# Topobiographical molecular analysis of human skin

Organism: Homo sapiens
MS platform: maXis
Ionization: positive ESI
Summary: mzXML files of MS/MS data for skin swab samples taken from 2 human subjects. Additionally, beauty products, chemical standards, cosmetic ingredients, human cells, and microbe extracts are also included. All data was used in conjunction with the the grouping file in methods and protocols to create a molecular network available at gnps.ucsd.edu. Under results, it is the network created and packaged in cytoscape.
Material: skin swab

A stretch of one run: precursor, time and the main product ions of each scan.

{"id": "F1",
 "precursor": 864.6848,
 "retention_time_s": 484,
 "Mz": [171.138, 177.109, 227.201, 228.204, 229.209, 283.267, 308.796, 309.279, 310.281, 337.095, 425.828, 428.330, 471.393, 696.992, 841.300, 847.645, 848.663, 849.658, 860.582, 861.591, 862.606, 864.676],
 "abundance": [5, 4, 73, 12, 5, 12, 5, 70, 17, 5, 6, 6, 5, 5, 5, 18, 8, 8, 11, 11, 14, 100]}

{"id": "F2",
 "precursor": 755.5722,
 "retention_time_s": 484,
 "Mz": [141.117, 170.079, 175.099, 227.201, 228.206, 255.238, 283.266, 284.261, 285.271, 285.899, 370.389, 419.322, 527.362, 565.732, 573.375, 588.904, 751.931, 752.629, 753.753, 755.562],
 "abundance": [7, 7, 9, 10, 7, 12, 7, 7, 7, 9, 7, 7, 7, 7, 8, 10, 6, 4, 5, 100]}

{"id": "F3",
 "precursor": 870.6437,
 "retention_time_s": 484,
 "Mz": [227.201, 228.200, 247.886, 255.230, 255.865, 283.271, 309.284, 310.284, 314.781, 353.274, 367.266, 389.179, 579.533, 600.437, 604.370, 688.499, 800.574, 834.520, 857.620, 866.688, 867.696, 870.636],
 "abundance": [18, 7, 6, 7, 7, 7, 6, 11, 7, 6, 7, 10, 8, 8, 6, 7, 7, 7, 8, 16, 16, 100]}

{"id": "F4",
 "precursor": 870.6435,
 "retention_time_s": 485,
 "Mz": [93.068, 109.101, 228.207, 256.231, 257.241, 284.271, 301.237, 310.275, 312.296, 318.705, 339.231, 385.228, 385.279, 389.183, 587.355, 669.464, 800.579, 865.893, 866.695, 867.703, 868.694, 870.634],
 "abundance": [15, 7, 9, 7, 8, 9, 8, 15, 13, 9, 7, 9, 9, 13, 7, 10, 9, 7, 16, 24, 13, 100]}

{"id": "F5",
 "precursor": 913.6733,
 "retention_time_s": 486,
 "Mz": [133.089, 134.088, 145.086, 189.114, 216.137, 225.040, 227.199, 228.204, 229.210, 234.146, 255.230, 309.280, 310.283, 588.354, 631.390, 714.493, 729.130, 843.621, 893.694, 909.701, 910.712, 911.707],
 "abundance": [17, 14, 15, 15, 15, 17, 61, 100, 17, 20, 23, 42, 70, 17, 25, 18, 22, 19, 31, 83, 98, 22]}

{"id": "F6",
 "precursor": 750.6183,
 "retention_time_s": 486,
 "Mz": [117.093, 123.942, 132.116, 227.202, 228.207, 255.231, 256.236, 257.238, 259.113, 283.263, 310.279, 342.090, 373.299, 401.327, 413.452, 417.341, 438.404, 489.314, 504.881, 627.515, 733.581, 750.608],
 "abundance": [11, 11, 12, 58, 46, 57, 17, 11, 11, 100, 11, 11, 19, 11, 12, 14, 11, 11, 11, 16, 43, 62]}

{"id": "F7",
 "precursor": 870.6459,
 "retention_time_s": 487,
 "Mz": [135.119, 227.199, 228.199, 230.205, 233.143, 255.226, 277.163, 283.265, 292.900, 309.274, 356.210, 387.197, 410.019, 474.788, 486.881, 587.363, 669.453, 756.362, 860.939, 866.691, 867.683, 868.700],
 "abundance": [27, 43, 41, 24, 23, 23, 23, 43, 23, 43, 24, 29, 23, 27, 28, 37, 39, 27, 24, 100, 73, 27]}

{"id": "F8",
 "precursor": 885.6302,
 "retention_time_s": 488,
 "Mz": [118.090, 171.135, 199.168, 227.199, 229.208, 255.234, 283.265, 284.269, 311.287, 345.216, 356.229, 389.183, 411.368, 600.389, 615.497, 658.417, 743.524, 865.660, 881.692, 882.686, 883.696, 885.623],
 "abundance": [8, 16, 15, 29, 10, 22, 44, 14, 9, 8, 8, 9, 9, 8, 8, 8, 9, 9, 10, 64, 37, 100]}

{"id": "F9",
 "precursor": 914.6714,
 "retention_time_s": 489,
 "Mz": [213.106, 227.201, 228.205, 229.210, 257.126, 283.259, 310.282, 382.886, 415.123, 416.043, 469.323, 516.315, 582.408, 632.407, 678.209, 713.472, 846.301, 884.916, 893.703, 910.707, 911.712, 914.663],
 "abundance": [3, 5, 7, 3, 4, 5, 4, 4, 4, 3, 3, 3, 4, 4, 3, 5, 3, 3, 6, 4, 8, 100]}

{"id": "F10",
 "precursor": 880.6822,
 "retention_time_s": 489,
 "Mz": [171.139, 177.108, 199.169, 200.173, 227.200, 228.208, 239.242, 255.231, 283.263, 310.282, 311.293, 316.919, 343.795, 359.738, 367.201, 420.809, 599.498, 755.214, 800.578, 864.665, 879.113, 880.671],
 "abundance": [40, 9, 48, 13, 100, 9, 9, 26, 43, 8, 12, 9, 8, 9, 13, 8, 8, 8, 8, 12, 9, 48]}

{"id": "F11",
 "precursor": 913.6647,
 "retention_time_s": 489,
 "Mz": [93.070, 174.140, 188.890, 189.112, 227.200, 228.204, 283.267, 309.279, 310.281, 311.286, 457.333, 492.102, 631.413, 713.497, 892.679, 893.893, 908.707, 909.701, 910.596, 910.704, 911.710, 913.658],
 "abundance": [1, 2, 1, 1, 10, 4, 2, 6, 8, 4, 2, 2, 2, 1, 3, 1, 2, 10, 2, 17, 3, 100]}

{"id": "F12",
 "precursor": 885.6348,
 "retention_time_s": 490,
 "Mz": [124.938, 199.169, 227.203, 228.202, 248.865, 255.229, 256.244, 283.264, 284.273, 311.297, 389.182, 722.473, 742.502, 799.589, 820.315, 850.610, 865.656, 866.675, 881.672, 882.675, 883.694, 885.626],
 "abundance": [8, 12, 31, 16, 13, 22, 9, 31, 18, 18, 11, 8, 10, 14, 8, 9, 18, 11, 14, 64, 24, 100]}

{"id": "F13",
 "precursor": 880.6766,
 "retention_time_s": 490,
 "Mz": [155.143, 171.137, 172.146, 199.170, 200.165, 207.014, 226.932, 227.200, 228.202, 255.228, 283.266, 284.271, 309.281, 348.140, 351.244, 612.890, 834.015, 865.649, 866.656, 877.100, 877.928, 880.670],
 "abundance": [11, 40, 9, 32, 10, 8, 9, 80, 18, 23, 47, 13, 16, 10, 11, 9, 11, 11, 10, 9, 13, 100]}

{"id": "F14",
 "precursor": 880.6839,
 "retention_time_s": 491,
 "Mz": [124.079, 127.113, 133.089, 144.077, 145.084, 171.139, 199.168, 200.171, 227.203, 228.207, 255.234, 256.158, 259.158, 281.055, 283.263, 284.263, 311.300, 832.185, 833.958, 877.127, 878.587, 880.671],
 "abundance": [9, 8, 9, 8, 9, 39, 31, 8, 69, 20, 46, 8, 11, 8, 37, 8, 12, 8, 8, 8, 11, 100]}

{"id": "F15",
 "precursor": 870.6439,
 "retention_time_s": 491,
 "Mz": [121.096, 133.087, 227.200, 228.202, 229.214, 256.231, 265.155, 283.260, 284.268, 288.075, 309.283, 310.285, 312.300, 371.278, 587.375, 669.455, 670.463, 674.419, 849.667, 866.681, 867.685, 870.635],
 "abundance": [4, 4, 5, 8, 4, 4, 4, 9, 4, 4, 8, 7, 4, 4, 8, 10, 6, 5, 4, 14, 15, 100]}

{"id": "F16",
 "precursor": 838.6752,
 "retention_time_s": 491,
 "Mz": [89.061, 112.088, 133.088, 199.167, 227.201, 228.204, 255.231, 256.235, 283.264, 284.265, 285.269, 309.285, 311.293, 333.217, 335.212, 339.329, 404.006, 584.484, 587.366, 821.633, 822.634, 838.664],
 "abundance": [3, 2, 3, 5, 61, 9, 57, 13, 78, 12, 5, 2, 9, 3, 3, 3, 2, 3, 3, 13, 13, 100]}

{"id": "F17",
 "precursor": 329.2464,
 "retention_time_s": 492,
 "Mz": [123.113, 126.105, 149.060, 181.153, 198.863, 213.137, 249.249, 253.220, 267.265, 272.282, 285.275, 286.282, 287.284, 288.294, 303.289, 304.292, 305.294, 313.245, 329.243],
 "abundance": [6, 9, 11, 6, 6, 7, 7, 7, 6, 9, 5, 19, 7, 7, 6, 12, 7, 6, 100]}

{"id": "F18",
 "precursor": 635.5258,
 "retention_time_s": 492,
 "Mz": [111.063, 122.969, 140.976, 142.958, 142.974, 147.085, 158.987, 160.981, 181.008, 234.179, 330.258, 357.231, 393.261, 395.258, 398.399, 411.268, 412.271, 412.466, 413.265, 632.547, 633.562, 635.519],
 "abundance": [5, 10, 22, 5, 5, 7, 22, 13, 9, 6, 5, 6, 6, 6, 6, 100, 21, 6, 17, 7, 6, 47]}

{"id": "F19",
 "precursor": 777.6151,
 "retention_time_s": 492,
 "Mz": [166.089, 182.094, 199.166, 215.130, 227.200, 228.205, 239.233, 255.231, 256.238, 271.158, 283.263, 284.269, 311.284, 327.249, 345.315, 370.240, 417.319, 672.542, 773.663, 774.661, 775.673, 777.610],
 "abundance": [7, 7, 12, 6, 77, 19, 6, 79, 9, 6, 100, 14, 9, 11, 7, 7, 9, 14, 9, 23, 7, 12]}

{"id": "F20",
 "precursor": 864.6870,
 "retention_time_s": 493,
 "Mz": [133.083, 145.085, 171.135, 199.168, 221.139, 227.201, 228.204, 255.227, 283.261, 309.278, 310.282, 311.288, 409.333, 653.540, 669.454, 847.653, 848.654, 849.660, 864.677],
 "abundance": [4, 7, 2, 6, 2, 98, 18, 3, 3, 84, 13, 4, 2, 3, 2, 14, 8, 3, 100]}

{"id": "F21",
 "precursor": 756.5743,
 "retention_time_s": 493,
 "Mz": [177.103, 197.003, 219.117, 227.205, 227.789, 228.201, 255.231, 256.230, 283.260, 284.265, 285.271, 312.303, 389.179, 527.357, 528.351, 555.395, 556.382, 557.400, 698.704, 752.618, 754.869, 756.567],
 "abundance": [3, 2, 2, 4, 2, 2, 4, 3, 8, 3, 3, 2, 3, 9, 5, 4, 2, 3, 2, 3, 3, 100]}

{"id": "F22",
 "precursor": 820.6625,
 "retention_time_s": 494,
 "Mz": [99.044, 109.101, 121.102, 133.085, 177.112, 197.098, 227.201, 228.201, 283.264, 284.270, 285.227, 309.280, 310.284, 389.184, 389.293, 465.314, 472.361, 488.321, 803.623, 804.622, 805.624, 817.554],
 "abundance": [7, 8, 8, 16, 7, 7, 100, 13, 23, 12, 7, 65, 24, 10, 7, 7, 7, 9, 8, 9, 9, 17]}

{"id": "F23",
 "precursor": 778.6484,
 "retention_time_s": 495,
 "Mz": [116.080, 133.089, 227.201, 228.205, 255.230, 256.242, 283.264, 284.272, 309.277, 311.293, 338.120, 357.187, 445.359, 462.342, 523.259, 551.308, 684.442, 758.990, 776.533, 776.620, 776.992, 778.638],
 "abundance": [9, 8, 59, 8, 31, 24, 84, 12, 8, 18, 8, 10, 8, 8, 9, 8, 9, 8, 9, 12, 8, 100]}

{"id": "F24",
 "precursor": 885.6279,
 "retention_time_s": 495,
 "Mz": [171.136, 172.141, 199.181, 200.173, 227.199, 228.202, 248.858, 255.232, 283.265, 291.273, 309.284, 685.445, 715.476, 741.526, 800.445, 800.608, 840.090, 881.678, 882.004, 882.690, 883.685, 885.624],
 "abundance": [6, 5, 8, 9, 19, 10, 5, 9, 13, 6, 7, 6, 7, 6, 5, 6, 6, 10, 6, 27, 19, 100]}

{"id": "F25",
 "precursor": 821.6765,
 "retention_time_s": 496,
 "Mz": [95.085, 133.100, 150.149, 160.107, 184.887, 221.138, 227.200, 228.206, 255.233, 283.265, 285.263, 308.960, 309.279, 351.942, 471.349, 543.343, 563.012, 803.618, 804.642, 805.629, 818.549, 818.597],
 "abundance": [10, 8, 9, 9, 9, 11, 100, 16, 15, 30, 9, 9, 84, 11, 9, 8, 9, 11, 9, 10, 11, 13]}

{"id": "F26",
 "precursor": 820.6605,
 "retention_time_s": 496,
 "Mz": [93.068, 99.042, 109.103, 149.132, 163.148, 199.169, 227.201, 228.206, 243.123, 283.264, 284.263, 309.278, 310.283, 321.259, 453.353, 745.961, 755.568, 777.625, 803.626, 816.576, 817.547, 818.572],
 "abundance": [6, 6, 6, 6, 8, 6, 100, 18, 6, 18, 7, 47, 25, 6, 6, 6, 9, 6, 13, 8, 10, 7]}

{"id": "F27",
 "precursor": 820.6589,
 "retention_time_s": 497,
 "Mz": [190.133, 227.200, 228.206, 255.236, 309.278, 310.286, 311.294, 345.263, 346.276, 371.220, 383.252, 389.176, 425.775, 467.508, 700.345, 777.676, 803.624, 804.631, 816.571, 817.569, 818.560, 820.653],
 "abundance": [4, 100, 10, 11, 54, 12, 4, 4, 3, 4, 3, 5, 4, 4, 4, 4, 15, 7, 5, 6, 6, 62]}

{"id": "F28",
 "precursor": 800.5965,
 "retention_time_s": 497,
 "Mz": [146.091, 215.081, 227.199, 228.201, 255.228, 283.265, 285.267, 295.688, 309.278, 310.275, 389.179, 543.352, 571.384, 572.388, 599.409, 600.427, 779.603, 796.633, 797.045, 797.638, 798.643, 800.594],
 "abundance": [1, 1, 4, 2, 1, 5, 4, 2, 2, 2, 1, 6, 3, 2, 3, 3, 2, 2, 1, 1, 2, 100]}

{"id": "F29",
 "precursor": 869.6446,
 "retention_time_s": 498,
 "Mz": [227.200, 228.206, 309.279, 310.280, 311.287, 389.171, 426.050, 460.292, 587.384, 588.388, 659.388, 669.456, 673.406, 806.051, 834.509, 848.658, 849.664, 850.645, 865.676, 866.685, 867.695, 869.635],
 "abundance": [8, 4, 4, 4, 2, 1, 1, 1, 3, 1, 1, 2, 1, 1, 1, 2, 1, 2, 3, 7, 2, 100]}

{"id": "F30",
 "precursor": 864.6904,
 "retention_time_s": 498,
 "Mz": [133.085, 189.114, 199.172, 202.916, 227.200, 228.204, 282.952, 283.266, 309.278, 310.283, 333.260, 433.320, 587.377, 669.448, 778.414, 847.651, 848.658, 849.661, 862.592],
 "abundance": [3, 3, 2, 2, 100, 19, 2, 4, 70, 13, 2, 2, 4, 3, 2, 16, 5, 4, 2]}

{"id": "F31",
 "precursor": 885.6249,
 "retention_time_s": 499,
 "Mz": [172.145, 227.198, 282.186, 283.259, 284.270, 309.275, 327.248, 351.263, 352.800, 386.751, 441.921, 445.971, 506.321, 657.411, 675.447, 741.513, 837.510, 854.575, 882.676, 882.972, 883.686, 885.619],
 "abundance": [7, 19, 7, 12, 11, 8, 7, 7, 8, 6, 6, 6, 7, 9, 7, 10, 7, 6, 12, 8, 8, 100]}

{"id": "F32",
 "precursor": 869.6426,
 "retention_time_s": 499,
 "Mz": [145.081, 227.200, 228.205, 229.207, 274.185, 283.263, 287.178, 309.277, 310.283, 396.730, 414.763, 483.304, 504.654, 587.375, 669.468, 670.475, 848.647, 849.645, 865.684, 866.686, 867.698, 869.634],
 "abundance": [1, 6, 3, 1, 1, 1, 1, 5, 5, 1, 1, 1, 1, 2, 2, 1, 3, 1, 4, 5, 3, 100]}

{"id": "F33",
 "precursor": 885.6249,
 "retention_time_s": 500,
 "Mz": [133.090, 165.168, 177.114, 199.169, 210.984, 220.804, 221.129, 227.205, 228.208, 256.228, 283.265, 321.220, 386.806, 389.184, 741.520, 753.751, 799.579, 829.996, 881.663, 882.680, 883.676, 885.625],
 "abundance": [6, 6, 5, 10, 6, 6, 6, 10, 10, 6, 13, 5, 5, 7, 7, 6, 8, 5, 15, 14, 7, 100]}

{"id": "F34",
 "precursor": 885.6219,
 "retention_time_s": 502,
 "Mz": [109.049, 144.109, 151.103, 171.141, 221.153, 227.199, 255.226, 256.233, 283.263, 284.265, 295.690, 563.512, 568.076, 755.008, 764.148, 821.003, 831.269, 881.674, 882.683, 882.796, 883.684, 885.626],
 "abundance": [5, 5, 5, 8, 7, 9, 8, 5, 14, 6, 5, 5, 5, 5, 6, 5, 5, 12, 14, 8, 7, 100]}

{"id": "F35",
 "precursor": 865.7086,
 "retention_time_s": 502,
 "Mz": [109.101, 133.086, 227.201, 228.204, 271.223, 283.263, 303.268, 307.268, 309.279, 310.283, 311.286, 365.302, 371.278, 389.294, 427.348, 471.373, 515.394, 653.526, 847.654, 861.641, 862.575, 863.632],
 "abundance": [3, 7, 100, 11, 3, 7, 3, 3, 89, 27, 4, 5, 3, 3, 3, 3, 3, 3, 4, 3, 3, 3]}

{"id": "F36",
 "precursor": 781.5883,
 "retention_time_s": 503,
 "Mz": [171.143, 227.200, 228.202, 229.202, 240.911, 255.234, 270.886, 283.263, 309.273, 365.291, 389.179, 400.290, 423.137, 428.302, 439.299, 500.330, 593.326, 744.467, 778.642, 778.733, 779.647, 781.583],
 "abundance": [8, 24, 12, 8, 6, 10, 9, 14, 12, 7, 7, 7, 8, 8, 6, 7, 7, 7, 40, 7, 44, 100]}

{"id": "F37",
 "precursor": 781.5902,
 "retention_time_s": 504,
 "Mz": [109.107, 133.083, 227.199, 228.200, 255.232, 270.919, 272.893, 283.266, 284.270, 290.902, 309.279, 330.243, 341.333, 366.135, 390.188, 410.332, 447.273, 471.250, 499.323, 737.404, 778.642, 779.650],
 "abundance": [12, 11, 26, 26, 21, 12, 12, 24, 20, 12, 21, 14, 12, 12, 13, 13, 12, 15, 18, 12, 100, 43]}

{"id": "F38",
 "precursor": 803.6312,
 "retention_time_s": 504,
 "Mz": [175.133, 221.138, 227.201, 246.002, 247.854, 265.168, 283.266, 309.277, 310.281, 320.066, 339.326, 389.175, 400.306, 599.424, 600.490, 610.554, 642.429, 799.591, 800.594, 800.905, 801.599, 803.620],
 "abundance": [10, 8, 63, 9, 10, 8, 17, 33, 18, 10, 8, 16, 9, 10, 9, 8, 9, 42, 100, 9, 63, 17]}

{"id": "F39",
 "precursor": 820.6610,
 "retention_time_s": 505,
 "Mz": [185.160, 205.204, 227.200, 228.203, 247.241, 282.276, 307.215, 309.279, 310.280, 359.787, 380.330, 386.262, 389.291, 471.368, 540.364, 625.431, 653.535, 706.440, 803.617, 804.627, 805.629, 820.649],
 "abundance": [3, 2, 100, 14, 2, 2, 2, 82, 11, 2, 2, 2, 4, 3, 2, 3, 3, 2, 17, 7, 10, 82]}

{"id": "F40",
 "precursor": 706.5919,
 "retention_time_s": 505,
 "Mz": [124.117, 141.114, 199.163, 227.200, 228.204, 229.197, 255.233, 256.235, 283.263, 284.267, 309.281, 311.297, 312.302, 329.305, 330.268, 369.731, 425.225, 436.271, 583.491, 618.701, 689.549, 690.566],
 "abundance": [8, 7, 9, 100, 17, 8, 92, 31, 69, 20, 7, 10, 8, 7, 10, 8, 7, 8, 8, 8, 16, 10]}

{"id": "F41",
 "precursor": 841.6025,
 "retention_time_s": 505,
 "Mz": [175.148, 182.897, 227.202, 228.206, 255.236, 256.234, 283.263, 284.269, 309.278, 311.291, 346.965, 354.811, 356.825, 697.494, 761.268, 791.922, 805.525, 821.633, 837.630, 838.658, 839.219, 839.671],
 "abundance": [28, 29, 68, 46, 32, 25, 100, 59, 44, 61, 30, 24, 28, 37, 33, 26, 29, 24, 30, 66, 44, 68]}

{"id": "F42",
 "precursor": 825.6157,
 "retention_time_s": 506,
 "Mz": [213.120, 227.199, 228.205, 229.205, 230.214, 252.885, 283.262, 284.266, 309.276, 310.281, 311.292, 327.286, 329.225, 489.103, 543.348, 599.426, 625.427, 805.620, 821.651, 822.660, 823.662, 825.607],
 "abundance": [1, 5, 3, 1, 1, 1, 1, 1, 3, 2, 2, 1, 1, 1, 1, 1, 3, 1, 3, 4, 2, 100]}

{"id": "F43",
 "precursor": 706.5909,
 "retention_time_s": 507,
 "Mz": [139.913, 164.188, 164.902, 195.119, 199.164, 227.200, 228.205, 253.980, 255.233, 256.231, 271.222, 283.262, 284.267, 311.293, 401.323, 402.325, 409.238, 418.398, 538.346, 689.553, 690.575, 706.584],
 "abundance": [6, 6, 6, 6, 7, 96, 24, 6, 71, 21, 6, 100, 33, 18, 8, 7, 6, 8, 6, 23, 13, 17]}

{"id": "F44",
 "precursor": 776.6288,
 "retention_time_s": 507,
 "Mz": [97.067, 227.200, 228.205, 255.233, 283.265, 283.310, 309.278, 310.284, 326.755, 405.762, 451.171, 480.811, 494.310, 507.270, 759.590, 760.599, 760.660, 772.540, 773.537, 773.609, 774.548, 776.620],
 "abundance": [9, 100, 45, 17, 29, 9, 78, 25, 11, 11, 10, 11, 10, 9, 33, 13, 10, 19, 16, 15, 13, 56]}

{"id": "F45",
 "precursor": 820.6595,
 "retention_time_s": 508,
 "Mz": [145.086, 199.165, 227.201, 228.204, 229.207, 283.263, 289.240, 309.279, 310.281, 311.286, 327.246, 332.864, 390.295, 409.329, 471.993, 543.381, 615.366, 653.535, 803.619, 804.630, 805.635, 820.651],
 "abundance": [3, 2, 95, 21, 2, 5, 3, 99, 29, 5, 5, 2, 3, 3, 2, 3, 2, 3, 27, 12, 2, 100]}

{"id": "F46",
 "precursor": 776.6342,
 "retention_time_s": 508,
 "Mz": [102.064, 227.200, 228.205, 255.226, 283.262, 302.256, 309.278, 310.281, 311.284, 334.699, 345.257, 409.236, 499.311, 507.126, 609.519, 759.600, 760.613, 761.596, 772.544, 773.539, 774.539, 776.626],
 "abundance": [8, 100, 16, 13, 16, 8, 89, 19, 8, 8, 9, 10, 9, 8, 10, 27, 20, 8, 8, 8, 8, 66]}

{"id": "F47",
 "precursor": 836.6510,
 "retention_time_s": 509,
 "Mz": [102.068, 133.089, 171.136, 199.170, 200.170, 227.199, 229.060, 255.230, 255.255, 256.241, 283.262, 284.266, 298.112, 371.787, 414.803, 442.263, 468.165, 595.328, 596.706, 697.492, 832.602, 836.647],
 "abundance": [8, 8, 23, 61, 15, 85, 8, 8, 8, 8, 50, 21, 8, 9, 8, 8, 9, 8, 10, 13, 11, 100]}

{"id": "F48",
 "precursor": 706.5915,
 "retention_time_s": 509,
 "Mz": [95.086, 101.058, 109.101, 143.029, 199.168, 227.200, 228.206, 255.232, 256.234, 283.265, 284.267, 311.292, 329.267, 355.287, 383.161, 401.326, 402.327, 583.494, 689.556, 690.558, 691.584, 706.582],
 "abundance": [9, 7, 7, 7, 7, 70, 14, 81, 19, 100, 16, 12, 8, 8, 8, 7, 10, 20, 30, 13, 8, 30]}

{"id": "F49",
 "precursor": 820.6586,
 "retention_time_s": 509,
 "Mz": [171.141, 189.112, 199.166, 227.201, 228.203, 255.233, 283.265, 309.279, 310.281, 311.286, 339.330, 347.298, 366.304, 371.285, 389.285, 409.342, 609.499, 625.419, 803.624, 804.626, 805.629, 820.651],
 "abundance": [2, 2, 3, 100, 11, 2, 7, 78, 16, 2, 2, 3, 2, 2, 4, 2, 2, 3, 21, 8, 3, 60]}

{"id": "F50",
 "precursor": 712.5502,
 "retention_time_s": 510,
 "Mz": [177.120, 178.097, 229.208, 255.125, 255.236, 259.132, 274.178, 283.262, 284.278, 285.261, 317.701, 369.796, 387.254, 389.186, 455.296, 512.377, 527.341, 652.426, 692.569, 709.477, 710.473, 712.542],
 "abundance": [2, 2, 2, 2, 3, 2, 2, 5, 2, 2, 2, 2, 2, 3, 4, 2, 2, 2, 2, 2, 3, 100]}

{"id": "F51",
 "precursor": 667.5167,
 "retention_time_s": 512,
 "Mz": [199.169, 279.205, 286.262, 345.211, 386.763, 395.262, 446.034, 509.172, 579.193, 600.135, 606.126, 667.513],
 "abundance": [9, 8, 8, 14, 10, 10, 8, 5, 8, 8, 8, 100]}

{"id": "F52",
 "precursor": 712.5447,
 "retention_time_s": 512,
 "Mz": [162.884, 163.145, 177.085, 221.129, 227.194, 249.136, 268.262, 283.257, 284.271, 309.269, 311.292, 367.194, 368.204, 388.270, 389.177, 393.312, 455.295, 483.334, 529.366, 586.085, 620.231, 712.541],
 "abundance": [3, 3, 2, 2, 5, 2, 3, 4, 3, 3, 2, 5, 2, 3, 5, 2, 3, 7, 3, 3, 3, 100]}

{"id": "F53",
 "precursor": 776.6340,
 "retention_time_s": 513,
 "Mz": [95.086, 145.085, 227.200, 228.203, 229.208, 283.263, 284.262, 309.278, 310.283, 311.287, 345.263, 346.265, 389.289, 409.246, 424.086, 427.350, 471.366, 609.504, 759.599, 760.602, 774.543, 776.625],
 "abundance": [2, 3, 100, 6, 3, 5, 4, 50, 14, 3, 6, 3, 2, 3, 3, 3, 3, 2, 14, 11, 5, 36]}

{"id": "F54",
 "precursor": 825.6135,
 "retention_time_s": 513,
 "Mz": [227.201, 228.203, 283.267, 284.269, 309.281, 310.284, 311.295, 343.181, 427.027, 493.404, 543.351, 544.353, 556.876, 625.429, 626.428, 804.642, 805.635, 821.654, 822.655, 823.430, 823.640, 825.606],
 "abundance": [6, 1, 4, 3, 5, 3, 1, 1, 1, 1, 2, 2, 1, 2, 1, 1, 2, 5, 3, 1, 1, 100]}

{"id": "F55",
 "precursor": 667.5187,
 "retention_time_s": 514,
 "Mz": [227.201, 255.218, 255.255, 257.247, 283.261, 307.215, 358.284, 388.912, 389.192, 409.248, 423.165, 455.281, 467.331, 615.506, 655.975, 663.538, 664.450, 665.387, 667.512],
 "abundance": [5, 5, 5, 7, 8, 5, 5, 6, 5, 3, 5, 5, 6, 6, 5, 5, 5, 5, 100]}

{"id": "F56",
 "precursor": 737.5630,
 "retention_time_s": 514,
 "Mz": [117.093, 156.110, 175.009, 221.132, 227.201, 246.879, 255.227, 283.267, 284.265, 301.772, 310.289, 340.353, 345.256, 367.205, 455.323, 491.343, 493.819, 615.392, 658.926, 689.546, 734.612, 735.620],
 "abundance": [18, 19, 22, 19, 33, 19, 45, 38, 30, 18, 31, 17, 19, 24, 18, 21, 20, 20, 21, 28, 100, 76]}

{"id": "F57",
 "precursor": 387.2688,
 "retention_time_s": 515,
 "Mz": [161.969, 176.137, 193.086, 241.217, 308.178, 335.219, 339.983, 345.127, 345.217, 346.219, 347.228, 363.227, 368.389, 371.219, 385.236, 385.282],
 "abundance": [10, 8, 10, 10, 9, 8, 8, 9, 100, 33, 7, 9, 7, 6, 6, 7]}

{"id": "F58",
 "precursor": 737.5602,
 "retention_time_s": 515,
 "Mz": [92.062, 117.087, 227.198, 255.084, 255.232, 255.312, 259.241, 283.264, 284.271, 291.160, 309.280, 345.234, 351.255, 467.409, 511.335, 572.257, 698.930, 699.803, 729.490, 734.614, 735.622, 737.552],
 "abundance": [4, 5, 12, 5, 8, 5, 4, 20, 8, 4, 5, 4, 5, 5, 5, 4, 5, 4, 5, 38, 23, 100]}

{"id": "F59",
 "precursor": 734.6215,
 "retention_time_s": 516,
 "Mz": [97.102, 145.086, 184.998, 227.199, 228.206, 229.208, 283.263, 301.244, 309.278, 310.282, 333.195, 368.202, 388.944, 409.235, 410.248, 415.350, 609.520, 689.550, 712.435, 715.575, 732.503, 734.616],
 "abundance": [13, 13, 12, 97, 21, 12, 53, 11, 56, 15, 11, 22, 11, 17, 15, 11, 14, 19, 13, 24, 12, 100]}

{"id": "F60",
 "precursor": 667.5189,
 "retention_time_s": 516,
 "Mz": [163.082, 230.205, 231.192, 251.836, 255.234, 256.231, 284.268, 294.167, 307.260, 329.326, 344.879, 345.220, 359.316, 409.256, 429.275, 482.407, 584.257, 588.093, 611.159, 629.015, 663.958, 667.511],
 "abundance": [3, 4, 4, 3, 6, 3, 2, 4, 3, 3, 4, 3, 5, 3, 3, 3, 3, 4, 3, 3, 3, 100]}

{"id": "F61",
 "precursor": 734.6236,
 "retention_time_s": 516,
 "Mz": [117.091, 191.899, 221.141, 227.200, 228.205, 255.230, 283.261, 309.279, 310.281, 323.232, 365.291, 367.199, 368.195, 372.347, 427.343, 478.055, 489.402, 609.512, 715.568, 716.582, 732.601, 734.613],
 "abundance": [8, 8, 7, 100, 21, 18, 22, 59, 16, 7, 13, 20, 7, 8, 9, 8, 10, 8, 9, 15, 25, 60]}

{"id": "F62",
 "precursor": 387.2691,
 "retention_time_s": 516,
 "Mz": [105.038, 163.079, 227.993, 345.214, 346.218, 346.247, 383.044, 387.265],
 "abundance": [7, 9, 7, 50, 8, 7, 5, 100]}

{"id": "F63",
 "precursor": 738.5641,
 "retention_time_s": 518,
 "Mz": [171.044, 214.157, 227.199, 256.237, 283.264, 284.267, 367.205, 372.348, 397.245, 417.276, 455.307, 525.352, 537.367, 630.432, 669.779, 672.092, 696.246, 734.617, 735.612, 736.619, 736.742, 738.554],
 "abundance": [5, 5, 8, 4, 5, 5, 6, 7, 4, 6, 11, 5, 6, 5, 5, 5, 5, 9, 13, 5, 4, 100]}
